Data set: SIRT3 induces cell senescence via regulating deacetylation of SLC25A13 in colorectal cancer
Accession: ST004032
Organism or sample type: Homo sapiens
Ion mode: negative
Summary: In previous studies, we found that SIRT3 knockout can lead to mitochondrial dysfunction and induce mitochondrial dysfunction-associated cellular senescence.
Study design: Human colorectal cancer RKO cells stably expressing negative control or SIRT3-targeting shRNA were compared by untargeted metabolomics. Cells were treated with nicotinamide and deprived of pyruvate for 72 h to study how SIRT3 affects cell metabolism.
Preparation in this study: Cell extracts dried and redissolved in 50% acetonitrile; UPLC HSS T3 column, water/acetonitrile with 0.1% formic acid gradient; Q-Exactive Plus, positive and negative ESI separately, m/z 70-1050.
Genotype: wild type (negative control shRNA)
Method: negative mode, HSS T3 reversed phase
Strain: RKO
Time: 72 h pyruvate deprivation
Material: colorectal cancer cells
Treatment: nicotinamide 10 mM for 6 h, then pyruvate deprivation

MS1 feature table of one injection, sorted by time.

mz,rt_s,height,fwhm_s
381.941,155,8.3e5,12
233.007,155,5.7e5,17
640.077,155,4.4e5,59
119.033,155,4.2e5,30
604.057,155,3.5e5,14
244.961,155,3.3e5,10
634.533,155,3.0e5,9
251.957,155,2.9e5,15
296.080,155,2.7e5,7
631.529,155,2.2e5,11
302.028,155,2.1e5,10
226.926,155,2.0e5,4
166.007,155,1.9e5,4
240.011,155,1.8e5,10
289.947,155,1.7e5,7
257.077,156,1.4e6,12
244.045,156,1.4e6,12
227.959,156,1.1e6,13
268.962,156,8.0e5,15
164.010,156,4.7e5,12
383.938,156,4.7e5,13
247.993,156,4.1e5,18
551.134,156,3.8e5,9
318.075,156,3.5e5,13
144.028,156,2.9e5,8
355.993,156,2.8e5,5
779.076,156,2.4e5,9
257.992,156,2.2e5,8
295.032,156,2.0e5,8
252.044,156,1.9e5,5
135.040,156,1.8e5,8
384.971,156,1.8e5,17
139.024,156,1.8e5,7
279.952,157,1.5e6,24
234.955,157,1.3e6,22
135.034,157,1.2e6,22
252.899,157,7.8e5,12
134.978,157,7.2e5,15
566.049,157,6.4e5,69
135.036,157,4.9e5,22
513.073,157,4.5e5,13
231.097,157,4.4e5,13
298.904,157,4.0e5,16
124.013,157,3.7e5,16
246.016,157,3.7e5,14
256.093,157,3.6e5,11
319.992,157,3.4e5,11
708.039,157,3.1e5,4
149.007,157,2.5e5,6
197.025,157,2.4e5,7
393.945,157,2.1e5,14
815.061,157,2.1e5,7
238.950,157,1.6e5,16
289.067,158,8.5e5,10
266.027,158,5.3e5,11
273.964,158,3.3e5,15
681.515,158,2.6e5,16
271.056,158,1.9e5,9
135.043,158,1.8e5,12
251.041,159,1.2e6,14
134.893,159,6.2e5,29
182.989,159,5.3e5,13
282.961,159,4.9e5,22
170.044,159,4.0e5,26
284.925,159,3.6e5,18
305.930,159,3.0e5,8
617.957,159,2.2e5,8
212.979,159,1.9e5,7
501.910,159,1.9e5,6
118.925,159,1.7e5,4
277.841,160,4.1e5,9
656.988,160,3.9e5,51
275.844,160,3.8e5,9
587.028,160,2.7e5,7
315.894,160,1.5e5,14
101.022,161,1.9e6,11
659.986,161,1.2e6,92
277.935,161,2.8e5,11
158.044,161,2.2e5,35
227.893,161,2.2e5,11
172.961,161,1.9e5,3
730.936,161,1.8e5,8
310.101,162,3.3e5,15
511.019,162,2.9e5,12
207.835,162,2.6e5,12
692.045,162,2.5e5,11
696.959,162,2.1e5,14
150.040,162,2.1e5,14
129.974,162,2.1e5,10
144.922,162,1.9e5,20
301.936,162,1.7e5,4
482.008,162,1.6e5,6
643.518,162,1.6e5,12
506.971,163,6.3e5,13
707.998,163,3.4e5,15
726.971,163,2.9e5,15
252.915,163,2.8e5,13
236.928,163,1.6e5,7
201.800,163,1.5e5,4
113.059,163,1.5e5,20
